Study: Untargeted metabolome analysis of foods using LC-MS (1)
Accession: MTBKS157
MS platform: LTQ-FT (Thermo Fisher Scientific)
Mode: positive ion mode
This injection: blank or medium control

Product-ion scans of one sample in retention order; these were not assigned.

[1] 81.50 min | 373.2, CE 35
{"ms2": [[355.3, 100], [279.2, 49], [281.3, 26], [227.0, 24], [296.2, 23], [183.3, 20], [187.3, 17], [356.5, 13], [283.3, 10], [354.5, 9], [319.5, 9], [265.3, 9], [130.7, 9], [349.3, 7]]}

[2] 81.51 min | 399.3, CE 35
{"ms2": [[381.4, 100], [269.1, 41], [283.4, 33], [297.0, 29], [311.0, 16], [344.0, 15], [305.1, 14], [255.3, 12], [167.2, 12], [151.2, 11], [241.2, 10], [237.4, 10], [211.1, 7], [337.7, 7]]}

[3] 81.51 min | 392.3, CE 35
{"ms2": [[343.3, 100], [279.6, 36], [278.4, 31], [392.0, 23], [149.0, 22], [375.0, 22], [167.9, 21], [262.4, 19], [341.0, 16], [288.4, 14], [374.2, 14], [354.4, 13], [334.3, 12], [356.8, 10]]}

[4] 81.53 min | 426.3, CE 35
{"ms2": [[373.2, 100], [407.7, 57], [391.2, 45], [296.3, 25], [220.6, 25], [282.6, 23], [408.4, 23]]}

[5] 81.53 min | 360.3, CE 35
{"ms2": [[342.3, 100], [341.4, 63], [343.2, 46], [210.9, 33], [151.1, 24], [329.0, 23], [275.4, 22], [315.1, 21], [251.6, 20], [316.9, 18], [197.2, 16], [167.2, 13], [293.6, 13], [310.6, 13]]}

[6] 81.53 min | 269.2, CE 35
{"ms2": [[251.1, 100], [227.3, 31], [147.1, 22], [247.9, 17], [181.4, 14], [169.2, 14], [233.1, 13], [214.0, 11], [159.1, 11], [131.1, 11], [193.1, 8], [191.2, 7], [225.1, 7], [179.1, 6]]}

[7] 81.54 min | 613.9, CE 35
{"ms2": [[325.5, 100], [206.7, 74], [469.2, 62], [567.2, 62], [595.2, 50], [596.3, 43], [499.0, 33], [418.0, 31], [447.5, 27], [228.0, 25], [581.6, 21], [547.4, 21], [497.4, 20], [393.5, 20]]}

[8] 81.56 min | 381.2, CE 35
{"ms2": [[363.2, 100], [307.1, 8], [279.0, 7], [359.3, 7], [308.9, 6], [237.5, 6], [239.5, 5], [335.3, 5], [160.9, 4], [346.1, 4], [273.1, 4], [267.2, 4], [304.0, 4], [339.9, 3]]}

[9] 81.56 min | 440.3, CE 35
{"ms2": [[422.2, 100], [386.9, 39], [411.0, 27], [354.1, 25], [163.2, 24], [245.2, 18], [408.0, 18], [394.4, 17], [405.2, 16], [147.0, 15], [391.0, 14], [183.1, 14], [398.4, 10], [406.4, 8]]}

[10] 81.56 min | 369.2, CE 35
{"ms2": [[351.2, 100], [281.2, 38], [225.0, 34], [239.1, 34], [323.4, 26], [309.3, 23], [207.1, 18], [333.3, 16], [283.2, 14], [267.1, 14], [327.3, 13], [311.2, 12], [350.3, 11], [295.3, 10]]}

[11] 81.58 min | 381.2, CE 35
{"ms2": [[363.3, 100], [354.3, 5], [321.4, 4], [208.7, 4], [339.5, 3], [323.2, 3], [279.4, 3], [280.1, 2]]}

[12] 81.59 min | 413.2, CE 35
{"ms2": [[395.2, 100], [377.5, 52], [319.4, 32], [325.3, 31], [279.4, 21], [281.1, 18], [301.1, 16], [265.3, 16], [326.2, 15], [381.7, 12], [269.5, 9], [296.2, 9], [180.8, 9], [323.4, 9]]}

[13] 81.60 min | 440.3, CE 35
{"ms2": [[422.1, 100], [191.1, 80], [353.5, 60], [328.3, 52], [337.6, 49], [399.0, 39], [380.2, 34], [343.5, 31], [363.3, 30], [405.5, 30], [244.3, 27], [387.0, 25], [409.5, 25], [282.4, 24]]}

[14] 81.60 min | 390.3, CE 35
{"ms2": [[341.4, 100], [359.2, 16], [372.3, 13], [372.9, 11], [358.5, 9], [340.7, 6], [355.2, 5], [349.2, 4], [221.4, 3]]}

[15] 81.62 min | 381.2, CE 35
{"ms2": [[363.3, 100], [206.2, 16], [364.2, 9], [335.0, 8], [223.2, 7], [362.1, 7], [319.4, 7], [178.9, 5], [311.3, 5], [163.3, 4], [324.1, 4], [120.7, 4], [297.4, 3], [281.0, 2]]}

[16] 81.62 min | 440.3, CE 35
{"ms2": [[353.4, 100], [389.2, 80], [348.0, 68], [387.0, 68], [370.3, 59], [394.2, 59], [422.4, 58], [285.3, 50], [395.5, 44], [423.3, 39], [319.4, 38], [431.5, 36], [340.4, 33], [210.8, 33]]}

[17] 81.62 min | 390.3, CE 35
{"ms2": [[341.3, 100], [359.1, 13], [372.5, 9], [355.0, 5], [283.6, 2]]}

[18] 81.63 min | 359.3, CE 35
{"ms2": [[342.3, 100], [341.6, 76], [325.1, 23], [311.0, 22], [251.5, 21], [293.2, 18], [343.2, 18], [241.2, 15], [235.1, 13], [266.5, 13], [211.0, 13], [179.1, 11], [227.4, 10], [177.0, 10]]}

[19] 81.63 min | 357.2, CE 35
{"ms2": [[339.2, 100], [227.0, 9], [315.8, 9], [323.4, 7], [245.3, 6], [263.5, 4], [340.0, 4], [321.4, 3], [283.2, 3], [201.2, 2], [117.2, 2], [259.4, 2], [167.9, 2]]}

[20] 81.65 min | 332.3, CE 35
{"ms2": [[314.6, 100], [315.3, 93], [226.4, 81], [279.2, 68], [107.0, 64], [237.2, 49], [241.4, 40], [203.5, 36], [179.1, 36], [155.1, 34], [313.3, 27], [217.3, 23], [262.1, 21], [99.1, 21]]}

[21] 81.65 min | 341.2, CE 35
{"ms2": [[324.3, 100], [293.2, 26], [311.2, 13], [323.2, 9], [325.1, 3], [296.4, 3], [203.6, 3], [300.6, 3], [289.0, 2], [247.9, 2]]}

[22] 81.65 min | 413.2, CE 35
{"ms2": [[395.3, 100], [325.2, 33], [201.2, 20], [311.1, 20], [339.9, 19], [265.3, 15], [283.2, 14], [301.2, 14], [389.7, 13], [367.3, 12], [371.5, 12], [263.4, 11], [229.1, 11], [303.4, 10]]}

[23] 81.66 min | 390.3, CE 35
{"ms2": [[341.3, 100], [373.0, 8], [371.8, 7], [355.1, 5], [163.9, 5], [359.3, 5], [153.1, 4], [262.0, 2]]}

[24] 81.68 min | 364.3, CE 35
{"ms2": [[346.0, 100], [277.2, 23], [121.0, 15], [285.2, 15], [346.9, 15], [308.5, 13], [294.3, 13], [297.0, 11], [193.2, 10], [329.2, 10], [217.0, 9], [269.0, 7], [311.8, 7], [266.3, 7]]}

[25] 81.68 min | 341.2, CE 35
{"ms2": [[325.2, 100], [334.0, 8], [293.8, 3]]}

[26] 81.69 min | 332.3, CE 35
{"ms2": [[314.2, 100], [226.3, 82], [296.2, 37], [135.1, 31], [227.0, 25], [315.1, 24], [195.3, 22], [145.3, 20], [283.2, 20], [237.0, 20], [206.1, 19], [287.2, 18], [207.0, 17], [300.7, 17]]}

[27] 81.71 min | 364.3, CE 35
{"ms2": [[346.1, 100], [328.9, 35], [347.0, 33], [107.3, 33], [294.5, 30], [323.2, 27], [137.1, 23], [321.1, 23], [203.1, 19], [235.3, 14], [227.3, 12], [249.4, 11], [315.0, 10], [274.8, 10]]}

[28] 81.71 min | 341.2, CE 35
{"ms2": [[325.2, 100], [247.1, 3], [294.1, 3]]}

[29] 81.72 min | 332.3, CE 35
{"ms2": [[314.9, 100], [279.4, 33], [291.1, 20], [209.2, 15], [261.1, 13], [122.9, 12], [183.2, 11], [296.3, 9], [323.4, 8], [167.3, 6], [193.0, 6], [256.2, 5], [287.2, 5], [275.1, 5]]}

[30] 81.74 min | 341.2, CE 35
{"ms2": [[323.3, 100], [247.3, 3], [305.1, 3], [135.0, 2]]}

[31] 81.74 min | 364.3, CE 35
{"ms2": [[346.1, 100], [310.5, 30], [328.7, 23], [257.6, 21], [259.2, 19], [295.2, 19], [313.0, 17], [113.0, 17], [347.0, 13], [235.4, 13], [109.0, 12], [151.0, 12], [126.8, 10], [165.4, 10]]}

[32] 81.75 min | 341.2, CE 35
{"ms2": [[325.3, 100], [307.3, 7], [294.2, 2]]}

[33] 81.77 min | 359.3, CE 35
{"ms2": [[341.2, 100], [251.3, 19], [265.3, 5], [132.9, 3], [323.3, 2], [328.2, 2], [273.3, 2]]}

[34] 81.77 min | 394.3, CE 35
{"ms2": [[377.1, 100], [376.2, 65], [323.4, 62], [394.2, 62], [318.0, 59], [341.1, 48], [345.5, 41], [301.1, 32], [243.0, 32], [202.1, 23], [299.9, 16], [171.0, 16], [271.3, 14], [348.1, 13]]}

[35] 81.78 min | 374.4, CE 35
{"ms2": [[326.5, 100], [356.5, 61], [338.5, 7], [211.3, 5], [357.5, 5], [311.3, 4], [297.3, 4], [280.1, 4], [324.9, 3], [343.2, 3], [294.3, 3], [122.0, 2], [312.4, 2]]}

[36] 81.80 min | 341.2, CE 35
{"ms2": [[323.3, 100], [217.2, 3], [305.2, 3], [146.9, 2], [161.1, 2]]}

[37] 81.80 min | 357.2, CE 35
{"ms2": [[341.3, 100], [251.2, 20], [265.3, 8], [207.2, 4], [338.6, 3], [315.5, 3], [247.3, 2], [255.4, 2], [135.3, 2]]}

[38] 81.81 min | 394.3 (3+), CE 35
{"ms2": [[341.0, 100], [376.3, 72], [377.4, 51], [345.3, 32], [293.3, 23], [290.2, 21], [271.8, 19], [244.6, 18], [250.2, 16], [334.4, 16], [1010.9, 14], [249.1, 11], [352.0, 6], [842.3, 6]]}

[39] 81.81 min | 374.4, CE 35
{"ms2": [[356.4, 100], [326.4, 83], [338.9, 17], [156.9, 7], [357.2, 6], [277.4, 5], [281.5, 5], [325.1, 5], [321.2, 4], [327.6, 3], [193.0, 3], [266.2, 3], [333.3, 3], [297.2, 3]]}

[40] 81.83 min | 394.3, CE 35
{"ms2": [[341.2, 100], [377.3, 93], [225.1, 32], [349.6, 29], [352.9, 28], [161.1, 24], [251.3, 22], [376.4, 20], [146.7, 16], [209.9, 15], [198.9, 15], [227.1, 13], [268.9, 11], [273.0, 9]]}

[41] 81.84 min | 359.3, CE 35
{"ms2": [[341.5, 100], [340.8, 52], [251.3, 29], [265.1, 15], [342.2, 6], [201.2, 6], [242.5, 4], [323.6, 4], [313.5, 4], [172.9, 4], [315.4, 3], [256.0, 3], [271.2, 2], [247.4, 2]]}

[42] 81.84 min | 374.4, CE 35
{"ms2": [[326.5, 100], [356.4, 63], [338.6, 7], [312.4, 6], [343.0, 5], [239.0, 3], [325.4, 3], [256.3, 2], [280.2, 2], [282.2, 2], [266.4, 2]]}

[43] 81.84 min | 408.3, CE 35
{"ms2": [[373.1, 100], [269.1, 68], [391.2, 67], [390.3, 57], [265.3, 41], [264.2, 40], [263.6, 32], [318.8, 28], [355.6, 27], [361.9, 25], [245.0, 25], [214.8, 20], [194.9, 19], [341.6, 19]]}

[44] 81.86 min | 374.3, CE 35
{"ms2": [[327.5, 100], [358.9, 88], [341.2, 75], [357.6, 71], [356.9, 22], [326.6, 20], [328.4, 20], [339.6, 15], [345.0, 14], [313.1, 9], [335.0, 9], [331.3, 8], [309.1, 8], [255.3, 7]]}

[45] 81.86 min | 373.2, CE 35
{"ms2": [[355.2, 100], [279.3, 30], [337.1, 16], [265.2, 12], [173.1, 8], [285.5, 8], [106.3, 6], [146.9, 6], [207.3, 5], [268.8, 5], [135.1, 4], [364.5, 4], [271.3, 3], [356.3, 3]]}

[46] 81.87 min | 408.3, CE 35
{"ms2": [[341.4, 100], [390.3, 86], [323.3, 84], [391.2, 40], [235.1, 26], [365.5, 23], [373.4, 22], [161.1, 18], [185.2, 18], [377.1, 17], [343.3, 15], [286.9, 14], [319.4, 14], [264.9, 12]]}

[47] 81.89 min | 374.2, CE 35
{"ms2": [[327.4, 100], [357.5, 55], [341.3, 40], [358.6, 33], [328.5, 17], [339.7, 12], [359.2, 11], [313.4, 9], [345.2, 9], [254.0, 8], [173.1, 8], [322.7, 7], [334.6, 7], [269.7, 5]]}

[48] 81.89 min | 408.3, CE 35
{"ms2": [[390.8, 100], [341.5, 66], [367.2, 38], [323.3, 36], [373.0, 31], [354.9, 27], [297.4, 26], [231.4, 25], [229.1, 17], [355.6, 15], [359.1, 14], [220.9, 13], [149.0, 13], [227.3, 12]]}

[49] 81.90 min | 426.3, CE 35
{"ms2": [[408.0, 100], [390.4, 16], [364.1, 15], [314.3, 11], [409.5, 10], [322.1, 9], [245.5, 9], [230.1, 9], [357.3, 8], [195.1, 7], [239.6, 6], [391.3, 6], [265.0, 5], [332.3, 5]]}

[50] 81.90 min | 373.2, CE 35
{"ms2": [[355.2, 100], [324.1, 34], [279.2, 25], [199.1, 20], [265.2, 14], [172.9, 13], [335.7, 13], [281.4, 12], [239.2, 11], [243.1, 8], [185.2, 8], [338.1, 8], [269.4, 8], [337.1, 7]]}

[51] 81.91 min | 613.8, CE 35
{"ms2": [[596.4, 100], [483.2, 72], [566.9, 45], [463.6, 35], [344.6, 33], [425.6, 29], [515.5, 29], [555.6, 28], [577.0, 28], [508.0, 27], [509.9, 23], [358.2, 23], [271.3, 18], [572.5, 11]]}

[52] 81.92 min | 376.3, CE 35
{"ms2": [[327.4, 100], [341.4, 84], [358.9, 55], [357.5, 47], [328.7, 9], [358.2, 8], [313.3, 8], [285.4, 6], [368.0, 5], [219.0, 5], [255.2, 5], [326.5, 5], [305.3, 4], [265.1, 4]]}

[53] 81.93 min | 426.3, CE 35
{"ms2": [[408.0, 100], [409.1, 92], [377.2, 32], [284.4, 23], [411.0, 20], [252.5, 19], [254.2, 18], [381.1, 17], [270.0, 16], [322.0, 15], [329.2, 15], [223.4, 14], [356.9, 14], [298.1, 14]]}

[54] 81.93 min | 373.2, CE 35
{"ms2": [[355.2, 100], [281.3, 40], [279.2, 37], [327.0, 33], [271.2, 23], [278.0, 21], [342.4, 19], [364.1, 19], [313.9, 14], [180.7, 12], [265.4, 11], [341.4, 11], [330.1, 10], [287.6, 9]]}

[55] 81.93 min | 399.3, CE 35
{"ms2": [[381.3, 100], [269.0, 37], [339.2, 26], [239.5, 19], [311.3, 18], [255.2, 17], [299.2, 16], [310.4, 14], [325.3, 13], [283.0, 13], [243.2, 10], [347.0, 10], [297.2, 10], [313.3, 9]]}

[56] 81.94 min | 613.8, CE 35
{"ms2": [[595.4, 100], [596.4, 47], [499.3, 45], [219.2, 45], [594.8, 43], [546.4, 35], [416.5, 29], [578.4, 27], [369.3, 26], [310.4, 26], [381.3, 21], [413.3, 18], [581.8, 15], [614.0, 14]]}

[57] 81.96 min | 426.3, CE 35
{"ms2": [[408.3, 100], [390.2, 13], [122.8, 10], [261.7, 9], [297.6, 8], [357.7, 8], [395.1, 8], [351.1, 7], [366.2, 7], [409.5, 6], [362.3, 6], [334.3, 6], [292.4, 6], [286.1, 6]]}

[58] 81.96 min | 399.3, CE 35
{"ms2": [[381.3, 100], [268.1, 72], [313.4, 47], [297.3, 37], [271.0, 27], [283.3, 27], [269.1, 26], [311.4, 23], [339.5, 23], [209.0, 22], [284.2, 21], [338.3, 19], [212.1, 18], [234.1, 17]]}

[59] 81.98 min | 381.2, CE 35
{"ms2": [[363.2, 100], [293.0, 6], [335.5, 6], [296.2, 4], [340.0, 4], [266.5, 3], [350.3, 3], [353.3, 2]]}

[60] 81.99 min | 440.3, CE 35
{"ms2": [[421.4, 100], [422.3, 88], [295.5, 71], [398.9, 68], [259.2, 42], [355.6, 36], [171.3, 25], [223.3, 25], [353.0, 24], [404.9, 24], [394.3, 22], [423.3, 22], [267.1, 12], [209.7, 12]]}

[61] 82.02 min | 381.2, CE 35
{"ms2": [[363.4, 100], [364.7, 22], [323.3, 14], [281.1, 12], [366.1, 10], [265.4, 7], [365.3, 5]]}

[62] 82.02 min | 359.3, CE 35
{"ms2": [[342.3, 100], [343.1, 43], [311.3, 26], [329.1, 21], [251.2, 16], [151.0, 14], [341.2, 13], [253.2, 10], [178.9, 10], [275.2, 9], [169.0, 8], [183.0, 8], [266.4, 8], [235.2, 8]]}

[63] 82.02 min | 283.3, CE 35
{"ms2": [[265.2, 100], [247.2, 25], [135.1, 9], [225.0, 7], [149.1, 6], [108.9, 5], [226.9, 5], [177.0, 5], [169.0, 4], [241.3, 4], [136.7, 4], [195.0, 4], [95.0, 3], [251.4, 3]]}

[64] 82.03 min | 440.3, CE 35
{"ms2": [[422.2, 100], [405.1, 26], [423.4, 26], [399.2, 22], [353.4, 20], [352.4, 17], [261.9, 13], [355.4, 12], [412.5, 9], [382.6, 9], [200.8, 9], [421.3, 8], [183.2, 7], [373.6, 7]]}

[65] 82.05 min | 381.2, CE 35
{"ms2": [[363.2, 100], [340.1, 6], [269.2, 4], [323.3, 3], [364.5, 3], [161.9, 2]]}

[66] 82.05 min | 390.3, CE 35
{"ms2": [[341.2, 100], [373.1, 10], [354.9, 8], [358.7, 5], [372.3, 5], [341.9, 3], [337.0, 3], [230.7, 3], [359.5, 2], [177.3, 2]]}

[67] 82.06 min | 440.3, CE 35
{"ms2": [[422.1, 100], [394.2, 64], [423.2, 62], [339.0, 51], [341.5, 35], [219.4, 34], [395.1, 28], [377.3, 27], [405.3, 24], [151.2, 21], [307.2, 19], [386.7, 19], [354.4, 19], [209.2, 18]]}

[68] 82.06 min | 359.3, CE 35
{"ms2": [[342.3, 100], [324.7, 35], [343.1, 26], [329.2, 24], [165.1, 15], [275.3, 14], [157.0, 14], [311.0, 13], [253.2, 13], [221.4, 12], [283.2, 11], [197.1, 10], [341.3, 10], [195.1, 10]]}

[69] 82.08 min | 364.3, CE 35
{"ms2": [[346.0, 100], [347.2, 97], [235.3, 43], [276.9, 32], [140.8, 29], [269.3, 19], [138.9, 18], [256.6, 18], [310.3, 18], [133.1, 18], [348.1, 18], [275.2, 17], [293.0, 16], [137.0, 16]]}

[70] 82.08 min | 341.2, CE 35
{"ms2": [[325.2, 100], [307.2, 6], [294.2, 4]]}

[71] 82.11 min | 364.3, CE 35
{"ms2": [[346.2, 100], [297.2, 71], [265.2, 69], [356.2, 64], [333.8, 58], [259.2, 56], [189.0, 52], [165.0, 47], [198.3, 45], [137.0, 35], [141.2, 34], [302.2, 33], [168.1, 30], [197.1, 28]]}

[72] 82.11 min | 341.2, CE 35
{"ms2": [[325.3, 100], [307.2, 5], [294.2, 2]]}

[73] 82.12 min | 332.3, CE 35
{"ms2": [[313.9, 100], [314.9, 76], [279.2, 51], [253.0, 35], [223.3, 34], [283.3, 31], [177.0, 20], [197.1, 17], [150.9, 14], [193.0, 13], [169.2, 13], [137.0, 12], [165.1, 11], [288.3, 11]]}

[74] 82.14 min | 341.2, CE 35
{"ms2": [[323.3, 100], [247.3, 8], [245.2, 3], [183.2, 2], [121.1, 2]]}

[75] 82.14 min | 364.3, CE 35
{"ms2": [[346.0, 100], [347.1, 53], [329.1, 39], [149.0, 33], [183.1, 31], [333.0, 29], [320.4, 24], [352.4, 23], [219.2, 22], [118.9, 20], [137.1, 17], [293.0, 16], [277.1, 15], [211.2, 14]]}

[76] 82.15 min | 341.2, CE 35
{"ms2": [[325.4, 100], [151.1, 7], [324.7, 6], [307.5, 5], [149.1, 4], [160.1, 2]]}

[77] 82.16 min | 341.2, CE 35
{"ms2": [[323.3, 100], [247.3, 7], [287.3, 7], [299.5, 6], [259.3, 4], [135.1, 3], [217.2, 3], [231.2, 2], [147.0, 2]]}

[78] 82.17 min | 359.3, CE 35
{"ms2": [[342.2, 100], [316.1, 34], [324.8, 30], [343.1, 29], [251.4, 21], [275.3, 21], [248.6, 20], [227.2, 16], [124.9, 15], [309.1, 15], [193.4, 15], [276.3, 14], [310.9, 13], [215.3, 13]]}

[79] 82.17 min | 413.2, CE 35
{"ms2": [[395.4, 100], [270.9, 22], [325.0, 18], [394.6, 18], [369.6, 17], [330.0, 16], [265.3, 16], [339.8, 16], [229.4, 16], [275.7, 15], [251.5, 14], [163.8, 14], [209.2, 14], [319.4, 12]]}

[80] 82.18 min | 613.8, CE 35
{"ms2": [[596.4, 100], [582.5, 63], [479.5, 49], [565.9, 34], [237.3, 25], [401.0, 24], [515.3, 23], [417.0, 19], [345.4, 13], [543.6, 6]]}

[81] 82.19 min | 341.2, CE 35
{"ms2": [[323.3, 100], [247.3, 6], [175.1, 3], [305.3, 3], [146.9, 2]]}

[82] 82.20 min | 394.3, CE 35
{"ms2": [[377.2, 100], [341.4, 66], [376.3, 42], [353.1, 23], [178.5, 21], [362.8, 21], [215.1, 14], [269.0, 12], [316.3, 12], [344.1, 11], [219.3, 10], [159.2, 10], [243.2, 10], [127.2, 8]]}

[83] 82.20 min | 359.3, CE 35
{"ms2": [[341.2, 100], [251.2, 16], [342.2, 9], [297.5, 3], [265.4, 2]]}

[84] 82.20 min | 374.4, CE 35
{"ms2": [[326.4, 100], [356.5, 52], [338.6, 7], [279.8, 6], [252.7, 5], [339.6, 5], [333.2, 4], [160.8, 3], [303.2, 3], [161.9, 3], [283.5, 2], [280.5, 2]]}

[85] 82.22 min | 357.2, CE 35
{"ms2": [[341.3, 100], [251.2, 18], [265.2, 9], [323.4, 7], [247.2, 3], [299.4, 2], [273.2, 2], [211.0, 2], [191.0, 2]]}

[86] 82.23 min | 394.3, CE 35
{"ms2": [[285.5, 100], [389.5, 81], [377.4, 57], [370.9, 40], [271.1, 27]]}

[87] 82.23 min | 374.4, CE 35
{"ms2": [[326.4, 100], [356.4, 63], [338.4, 9], [343.3, 6], [357.3, 6], [344.9, 4], [170.0, 4], [265.1, 4], [236.8, 4], [283.2, 3], [228.8, 3], [300.6, 3], [325.0, 3], [122.1, 3]]}

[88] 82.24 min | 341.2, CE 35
{"ms2": [[324.3, 100], [293.1, 18], [323.3, 14], [248.3, 6], [311.0, 5], [306.2, 2], [247.1, 2]]}

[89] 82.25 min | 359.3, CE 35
{"ms2": [[341.2, 100], [251.3, 18], [265.3, 10], [342.1, 6], [323.3, 4], [314.7, 4], [296.8, 4], [122.6, 3], [222.9, 3], [281.1, 3], [247.3, 2]]}

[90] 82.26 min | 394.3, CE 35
{"ms2": [[341.4, 100], [330.8, 71], [394.0, 56], [350.6, 49], [376.2, 46], [243.2, 34], [377.6, 29], [353.3, 28], [149.0, 27], [328.6, 23], [257.1, 19], [151.0, 16], [345.0, 12]]}

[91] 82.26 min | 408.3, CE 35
{"ms2": [[390.5, 100], [341.4, 87], [312.9, 82], [157.4, 64], [137.0, 57], [343.1, 57], [323.4, 55], [321.3, 48], [377.0, 42], [258.7, 35], [355.2, 31], [273.2, 27], [225.3, 20], [176.8, 13]]}
